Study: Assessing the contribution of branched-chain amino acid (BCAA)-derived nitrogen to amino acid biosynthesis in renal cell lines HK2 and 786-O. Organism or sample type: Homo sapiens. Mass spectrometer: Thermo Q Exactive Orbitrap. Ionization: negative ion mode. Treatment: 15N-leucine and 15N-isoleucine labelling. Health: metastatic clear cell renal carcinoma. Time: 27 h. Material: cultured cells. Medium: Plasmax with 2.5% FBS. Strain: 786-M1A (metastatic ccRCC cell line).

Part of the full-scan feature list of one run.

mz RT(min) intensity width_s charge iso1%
143.107 1.65 1.2e6 20 - -
237.124 1.70 4.4e6 25 1 13
101.061 1.70 2.7e6 58 - -
231.080 1.70 1.5e6 4 - -
129.055 1.72 2.0e6 5 1 6
174.059 1.72 1.3e6 5 1 9
217.065 1.72 1.2e6 6 - -
367.171 1.76 3.6e6 5 1 20
190.054 1.76 1.8e6 6 1 7
389.153 1.76 1.0e6 6 - -
183.082 1.78 2.6e8 6 1 10
182.076 1.78 9.7e6 6 - -
139.092 1.78 7.6e6 6 1 7
357.047 1.78 2.1e6 8 1 13
123.902 1.78 1.0e6 47 - -
184.079 1.78 8.4e5 6 - -
205.064 1.78 8.0e5 8 1 14
402.192 1.81 1.3e6 8 1 20
218.103 1.85 2.2e7 9 1 10
94.980 1.85 5.4e6 9 - -
100.985 1.85 1.6e6 29 - -
194.905 1.85 1.5e6 24 - -
90.971 1.85 9.1e5 14 - -
281.098 1.85 8.4e5 9 1 8
116.928 1.89 1.0e6 24 - -
172.957 1.91 3.4e6 39 - -
170.996 1.91 8.0e5 22 - -
75.009 2.00 6.8e6 4 - -
115.076 2.06 2.4e6 24 - -
93.034 2.06 2.0e6 28 - -
87.045 2.08 1.5e6 5 - -
91.022 2.12 2.7e6 35 - -
75.009 2.14 1.5e7 9 1 5
75.009 2.20 1.5e7 9 1 5
87.045 2.23 1.7e6 9 - -
93.034 2.25 2.4e6 9 - -
115.076 2.25 2.3e6 13 - -
157.123 2.37 1.0e6 40 - -
75.009 2.39 1.6e7 10 - -
93.034 2.39 2.2e6 5 - -
75.009 2.44 1.6e7 8 1 4
91.022 2.50 2.8e6 28 - -
101.061 2.50 2.7e6 52 - -
93.034 2.50 2.3e6 28 - -
143.107 2.50 1.3e6 43 1 11
157.123 2.50 1.0e6 191 - -
75.009 2.52 1.4e7 6 - -
212.075 2.58 1.2e6 274 - -
114.936 2.58 1.0e6 13 - -
237.124 2.60 5.3e6 6 1 13
184.078 2.60 1.2e6 5 1 13
183.082 2.62 5.1e8 6 1 10
182.076 2.62 2.0e7 6 - -
367.171 2.62 1.7e7 4 1 19
139.092 2.62 1.4e7 6 1 9
353.048 2.62 4.9e6 5 1 21
389.154 2.62 4.2e6 5 1 17
101.061 2.62 2.9e6 238 - -
205.064 2.62 2.5e6 6 1 10
190.054 2.62 1.9e6 5 - -
176.038 2.62 1.4e6 4 - -
217.065 2.62 1.2e6 5 - -
283.007 2.62 1.1e6 6 - -
366.165 2.62 1.1e6 4 - -
160.043 2.62 1.0e6 5 - -
121.029 2.62 8.7e5 11 1 11
87.045 2.65 1.8e6 27 - -
100.985 2.65 1.0e6 11 - -
402.193 2.65 8.5e5 5 1 13
357.047 2.67 2.5e6 9 1 14
268.059 2.69 9.1e5 10 1 9
172.957 2.81 2.1e6 10 - -
87.009 2.81 7.8e5 13 1 4
143.107 2.86 1.2e6 9 - -
281.098 2.88 8.5e5 14 1 9
437.213 2.88 8.1e5 10 1 22
218.103 2.90 3.1e7 16 1 10
89.024 2.90 1.3e6 9 - -
172.957 2.97 2.5e6 9 - -
75.009 2.97 8.6e5 13 - -
89.024 2.99 2.2e6 5 - -
93.034 3.01 2.0e6 29 - -
94.980 3.03 5.2e6 4 - -
91.022 3.05 2.6e6 10 - -
94.980 3.08 5.5e6 11 - -
172.957 3.08 3.2e6 14 - -
89.024 3.08 3.2e6 5 - -
91.022 3.19 2.6e6 19 - -
89.024 3.21 9.7e6 8 - -
143.107 3.23 1.2e6 9 - -
89.024 3.31 1.2e7 5 1 3
112.051 3.36 8.7e5 5 - -
89.024 3.42 1.0e7 8 - -
112.051 3.44 1.5e6 10 1 5
146.966 3.59 1.9e6 22 - -
143.107 3.59 1.1e6 17 - -
164.071 3.66 7.0e6 14 1 10
116.035 3.70 1.1e6 23 - -
115.076 3.81 2.3e6 247 - -
143.107 3.81 1.2e6 15 - -
128.035 3.87 7.7e6 23 1 6
94.980 3.87 5.7e6 8 - -
93.034 3.89 2.0e6 36 - -
94.980 3.96 5.7e6 14 - -
143.107 4.00 1.2e6 13 - -
91.022 4.08 2.7e6 31 - -
131.084 4.19 6.8e6 19 1 6
130.087 4.19 4.2e6 40 1 6
146.045 4.21 5.0e6 27 1 6
91.022 4.21 2.6e6 10 - -
143.107 4.25 1.2e6 11 - -
123.902 4.25 8.2e5 28 - -
94.980 4.34 6.0e6 18 - -
143.107 4.36 1.2e6 6 - -
91.022 4.42 2.7e6 52 - -
94.980 4.44 6.2e6 14 - -
154.947 4.57 7.9e5 58 - -
172.957 4.59 4.1e6 59 - -
143.107 4.61 1.2e6 14 - -
148.043 4.76 1.2e6 19 1 6
172.957 4.83 3.7e6 18 - -
94.980 4.87 5.9e6 12 - -
143.107 4.92 1.2e6 10 - -
94.980 5.04 6.1e6 9 - -
203.082 5.09 1.2e7 20 1 12
225.064 5.09 8.7e5 20 1 13
94.980 5.13 6.2e6 11 - -
172.957 5.15 4.0e6 38 - -
93.034 5.19 2.1e6 144 - -
91.022 5.30 2.6e6 27 - -
94.980 5.32 6.1e6 14 - -
143.107 5.38 1.2e6 14 - -
100.985 5.49 1.3e6 195 - -
94.980 5.53 5.9e6 5 - -
167.851 5.56 8.2e5 22 - -
169.849 5.58 1.2e6 23 - -
80.917 5.58 8.3e5 8 - -
252.884 5.58 7.9e5 28 - -
143.107 5.62 1.2e6 6 - -
172.957 5.66 2.4e6 14 - -
254.882 5.66 8.2e5 30 - -
94.980 5.68 5.9e6 14 - -
123.902 5.77 1.7e6 15 1 1
116.071 5.79 4.4e6 24 - -
132.868 5.83 2.6e6 6 - -
124.122 5.85 7.6e6 24 1 5
143.107 5.90 1.1e6 6 - -
132.868 6.00 6.3e6 10 - -
169.834 6.00 3.7e6 34 - -
167.836 6.00 2.9e6 35 - -
171.831 6.00 1.9e6 31 - -
143.107 6.00 1.1e6 30 - -
136.891 6.04 9.6e5 8 - -
187.037 6.06 1.5e6 18 - -
92.928 6.09 1.1e6 10 - -
94.925 6.09 8.5e5 14 - -
132.868 6.15 7.3e6 11 - -
136.891 6.17 1.2e6 12 - -
135.030 6.19 1.7e6 18 - -
134.865 6.21 6.9e6 46 - -
136.863 6.21 2.1e6 55 - -
94.925 6.23 1.1e6 7 - -
134.894 6.25 3.5e6 55 - -
114.056 6.27 1.0e7 21 1 6
115.053 6.27 1.1e6 14 - -
237.124 6.31 3.5e6 38 1 14
96.970 6.34 1.4e7 20 - -
136.891 6.34 1.2e6 13 - -
135.030 6.38 2.0e6 11 - -
92.928 6.46 3.7e6 18 - -
135.030 6.48 2.2e6 19 1 5
273.101 6.48 1.1e6 29 - -
96.970 6.50 1.6e7 18 - -
111.020 6.50 9.3e5 15 - -
208.934 6.52 2.9e7 16 1 0
209.934 6.52 2.9e6 19 1 11
172.957 6.52 2.0e6 11 - -
136.891 6.52 1.0e6 27 - -
286.911 6.54 6.6e6 19 - -
288.908 6.54 2.9e6 19 - -
287.911 6.54 9.7e5 20 1 12
232.924 6.56 2.4e6 32 - -
336.898 6.56 1.3e6 22 1 25
314.905 6.59 1.2e6 41 - -
92.928 6.61 7.1e6 13 - -
94.925 6.61 5.3e6 41 - -
246.057 6.61 9.4e5 58 - -
96.922 6.61 9.2e5 8 - -
312.908 6.69 2.8e6 41 - -
96.970 6.73 1.5e7 5 - -
198.954 6.73 1.5e6 36 - -
92.928 6.75 5.9e6 13 - -
330.918 6.82 3.0e6 37 1 25
252.941 6.82 1.1e6 38 - -
258.920 6.82 1.0e6 34 - -
98.967 6.84 6.3e6 47 - -
98.967 6.95 6.6e6 19 - -
96.970 7.03 1.7e7 28 - -
92.928 7.07 7.0e6 10 - -
196.074 7.07 6.0e6 11 1 8
132.868 7.07 4.5e6 20 - -
146.082 7.07 4.0e6 11 1 6
96.922 7.07 9.5e5 9 - -
283.029 7.07 8.0e5 27 - -
172.957 7.09 2.0e6 6 - -
391.025 7.09 1.7e6 6 - -
469.002 7.09 8.1e5 5 1 38
287.052 7.11 8.2e7 11 1 7
208.934 7.11 2.5e7 8 1 0
288.049 7.11 1.9e7 11 1 10
111.020 7.11 1.4e7 11 1 4
215.032 7.11 9.9e6 25 1 6
112.017 7.11 3.7e6 11 1 5
288.908 7.11 2.8e6 9 - -
209.934 7.11 2.5e6 8 1 12
243.062 7.11 2.1e6 11 1 11
136.891 7.14 9.9e5 13 - -
132.868 7.16 7.0e6 15 - -
101.024 7.18 8.2e5 9 - -
143.107 7.22 1.3e6 52 - -
180.066 7.24 3.2e6 20 - -
222.098 7.26 1.5e6 19 1 10
101.024 7.29 1.1e6 9 1 5
167.021 7.33 4.2e6 5 - -
169.834 7.35 4.7e6 31 - -
167.836 7.35 3.7e6 31 - -
171.831 7.35 2.2e6 31 - -
91.022 7.37 2.6e6 15 - -
115.076 7.37 2.4e6 43 - -
87.045 7.37 1.7e6 57 - -
93.034 7.39 2.0e6 25 - -
101.024 7.39 8.5e5 13 - -
157.123 7.41 1.1e6 187 - -
100.985 7.46 1.1e6 8 - -
167.021 7.48 9.6e6 9 1 6
91.022 7.52 2.7e6 10 - -
94.980 7.54 5.6e6 18 - -
132.868 7.54 4.2e6 11 - -
172.957 7.54 1.1e6 6 - -
182.032 7.54 9.2e5 17 1 7
98.967 7.65 1.9e6 14 - -
94.980 7.67 5.9e6 11 - -
91.022 7.73 2.6e6 9 - -
217.048 7.75 5.2e6 23 1 7
143.107 7.75 1.2e6 13 - -
181.071 7.79 4.0e6 25 1 6
102.056 7.79 1.0e6 23 1 4
172.957 7.90 2.4e6 18 - -
143.107 7.96 1.2e6 5 - -
94.980 8.01 6.3e6 13 - -
91.022 8.01 2.6e6 23 - -
245.043 8.07 4.0e6 19 1 7
143.107 8.22 1.3e6 13 - -
94.980 8.24 6.6e6 18 - -
123.902 8.24 1.9e6 86 - -
93.034 8.28 2.0e6 86 - -
91.022 8.31 2.7e6 19 - -
195.051 8.43 2.3e6 27 1 7
143.107 8.43 1.2e6 9 - -
154.947 8.43 8.5e5 43 - -
166.054 8.45 1.8e6 202 - -
132.868 8.45 8.2e5 19 - -
143.107 8.50 1.2e6 15 - -
94.980 8.58 6.8e6 25 - -
215.032 8.60 1.6e6 22 1 6
172.957 8.62 4.5e6 46 - -
259.091 8.77 1.1e6 9 1 10
298.114 8.79 3.9e6 14 1 11
87.045 8.79 1.7e6 51 - -
118.051 8.81 1.4e7 18 1 4
292.016 8.81 2.3e6 13 - -
100.985 8.81 1.4e6 91 - -
126.003 8.83 1.8e6 5 - -
265.047 8.83 8.5e5 9 1 6
124.007 8.85 5.6e7 5 - -
208.984 8.85 7.9e5 10 - -
271.004 8.90 4.2e6 25 1 4
101.061 8.96 2.8e6 236 - -
157.123 8.96 1.1e6 228 - -
125.006 8.96 8.5e5 13 - -
143.107 8.98 1.3e6 5 - -
124.007 9.00 1.1e8 13 1 0
249.021 9.02 3.7e6 14 1 4
125.010 9.02 2.5e6 20 1 1
297.972 9.04 4.4e6 24 - -
93.034 9.04 2.2e6 122 - -
123.902 9.04 1.8e6 18 - -
124.012 9.04 8.3e5 18 1 11
94.980 9.08 6.6e6 14 - -
87.045 9.08 1.7e6 38 - -
375.949 9.11 1.5e6 27 1 18
304.070 9.13 2.2e6 29 1 9
91.022 9.15 2.9e6 48 - -
100.985 9.19 1.4e6 34 - -
172.957 9.23 5.4e6 10 - -
143.107 9.26 1.3e6 37 - -
94.980 9.30 7.9e6 14 - -
88.040 9.30 3.9e6 5 - -
130.051 9.30 1.5e6 16 1 6
232.924 9.30 1.2e6 18 - -
194.905 9.32 1.3e6 27 - -
172.957 9.34 6.4e6 6 - -
171.006 9.34 1.7e6 5 - -
154.947 9.36 1.3e6 20 - -
88.040 9.40 1.1e7 6 - -
94.980 9.40 9.0e6 5 - -
334.125 9.40 8.1e5 15 1 19
88.040 9.47 1.2e7 12 1 4
239.140 9.47 8.9e5 169 1 16
328.027 9.47 8.0e5 26 1 14
130.062 9.49 7.9e6 16 1 5
283.113 9.49 1.9e6 15 1 8
152.044 9.49 1.1e6 19 1 7
307.113 9.53 1.1e6 19 1 12
154.062 9.55 3.6e7 25 1 7
387.165 9.55 2.3e6 15 1 13
123.902 9.55 1.7e6 72 - -
288.120 9.55 1.2e6 16 1 11
171.006 9.59 1.6e7 17 1 3
197.021 9.59 2.9e6 17 - -
318.095 9.61 2.6e7 17 1 10
256.095 9.61 3.7e6 17 1 9
192.988 9.61 1.0e6 19 - -
226.048 9.63 9.4e5 17 1 7
121.029 9.65 8.3e5 30 - -
172.957 9.71 4.6e6 6 - -
108.012 9.71 9.8e5 10 - -
281.977 9.71 8.8e5 12 - -
94.980 9.74 8.7e6 6 - -
172.957 9.88 7.0e6 11 - -
154.947 9.88 1.3e6 27 - -
319.026 10.05 2.2e6 14 1 8
145.061 10.07 3.3e7 14 1 5
91.022 10.07 2.6e6 9 - -
313.113 10.07 1.7e6 11 1 10
127.051 10.07 1.5e6 10 1 6
143.107 10.07 1.2e6 79 - -
128.035 10.07 9.6e5 15 1 6
167.043 10.09 1.3e6 18 1 4
94.980 10.16 8.2e6 18 - -
131.046 10.16 4.3e6 14 1 5
154.947 10.20 1.4e6 6 - -
172.957 10.24 7.5e6 10 - -
194.905 10.24 1.8e6 44 - -
232.924 10.24 1.6e6 42 - -
116.928 10.28 8.7e5 18 - -
173.957 10.28 7.9e5 44 1 16
90.971 10.30 9.0e5 53 - -
100.985 10.35 1.6e6 57 - -
161.045 10.39 7.9e6 11 1 6
104.035 10.41 9.1e5 15 - -
218.066 10.45 4.3e6 7 1 9
219.064 10.45 1.2e6 9 1 7
129.032 10.49 3.5e6 5 - -
329.054 10.49 7.9e5 15 1 17
306.076 10.51 2.0e8 14 - -
308.072 10.51 6.7e6 14 1 18
148.046 10.51 3.1e6 5 - -
91.022 10.51 2.9e6 6 - -
152.534 10.51 2.3e6 13 2 11
613.160 10.51 2.3e6 10 - -
309.069 10.51 2.3e6 15 1 15
614.158 10.51 1.9e6 9 1 33
272.088 10.51 1.6e6 15 1 9
635.142 10.51 9.0e5 12 - -
307.073 10.53 4.8e7 15 - -
328.058 10.53 3.1e6 16 - -
308.080 10.53 1.3e6 15 1 6
146.062 10.53 8.2e5 5 - -
188.056 10.55 4.1e6 15 1 8
189.053 10.55 1.1e6 14 - -
316.077 10.59 1.8e6 13 1 11
169.024 10.59 1.6e6 16 - -
146.045 10.62 3.5e8 14 1 6
147.042 10.62 9.3e7 10 1 5
128.035 10.62 2.8e7 14 1 6
102.056 10.62 2.7e7 14 1 4
129.032 10.62 7.3e6 11 1 5
315.080 10.62 3.3e6 13 - -
103.053 10.64 7.0e6 9 1 5
168.027 10.64 5.9e6 16 1 6
91.022 10.64 2.9e6 33 - -
87.045 10.64 1.8e6 69 - -
123.902 10.64 1.4e6 13 - -
146.029 10.68 1.1e6 5 - -
662.101 10.70 8.2e6 13 1 37
540.053 10.70 2.5e6 14 1 33
100.985 10.72 1.3e6 19 - -
214.048 10.74 2.1e7 13 1 5
174.040 10.81 1.7e6 4 - -
320.010 10.81 1.1e6 11 - -
87.045 10.83 1.6e6 13 - -
115.076 10.89 2.4e6 15 1 9
121.029 10.89 8.8e5 44 - -
101.061 10.91 2.7e6 82 - -
87.045 10.91 1.6e6 5 - -
100.985 10.91 1.6e6 11 - -
115.003 10.91 1.6e6 5 1 5
132.030 10.93 7.5e7 13 1 4
133.027 10.93 2.0e7 8 1 4
